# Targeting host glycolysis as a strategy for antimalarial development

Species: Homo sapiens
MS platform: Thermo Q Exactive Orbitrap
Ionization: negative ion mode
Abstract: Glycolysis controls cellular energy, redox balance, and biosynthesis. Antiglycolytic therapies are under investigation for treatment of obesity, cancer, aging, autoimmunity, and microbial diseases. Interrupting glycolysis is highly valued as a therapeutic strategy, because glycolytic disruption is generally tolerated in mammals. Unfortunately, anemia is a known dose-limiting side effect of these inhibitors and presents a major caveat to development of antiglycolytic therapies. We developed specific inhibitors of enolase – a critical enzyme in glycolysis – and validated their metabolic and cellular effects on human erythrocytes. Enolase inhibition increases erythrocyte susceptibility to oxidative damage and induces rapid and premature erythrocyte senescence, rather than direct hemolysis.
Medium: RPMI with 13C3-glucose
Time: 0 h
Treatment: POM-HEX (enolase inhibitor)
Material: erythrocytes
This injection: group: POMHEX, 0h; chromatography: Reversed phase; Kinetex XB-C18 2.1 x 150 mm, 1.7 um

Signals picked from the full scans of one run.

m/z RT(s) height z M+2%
161.044 71 1.5e6 - -
417.071 71 1.1e6 1 -
88.039 71 1.1e6 - -
513.146 71 9.6e5 - -
102.026 71 8.1e5 - -
401.097 71 7.8e5 - -
499.074 71 5.8e5 - -
515.048 71 5.1e5 - -
433.045 71 4.7e5 - -
475.190 71 3.7e5 - -
324.090 71 3.5e5 - -
212.064 71 3.3e5 - -
79.955 71 3.1e5 - -
346.056 71 2.7e5 - -
340.064 71 2.5e5 - -
597.051 71 2.2e5 - -
337.054 71 2.2e5 - -
501.033 71 2.1e5 - -
595.149 71 2.0e5 - -
419.030 71 1.9e5 - -
409.001 71 1.9e5 - -
573.007 71 1.7e5 - -
483.101 71 1.7e5 - -
581.078 71 1.6e5 - -
613.025 71 1.5e5 - -
141.010 71 1.4e5 - -
486.961 71 1.3e5 - -
243.039 71 1.0e5 - -
670.984 71 7.4e4 - -
83.012 71 6.9e4 - -
63.961 72 5.9e6 - -
101.023 72 1.3e6 - -
114.055 72 9.7e5 - -
160.988 72 7.0e5 - -
80.980 72 6.2e5 - -
262.059 72 5.3e5 - -
259.049 72 4.1e5 - -
136.943 72 2.4e5 - -
188.020 72 1.1e5 - -
125.023 72 6.2e4 - -
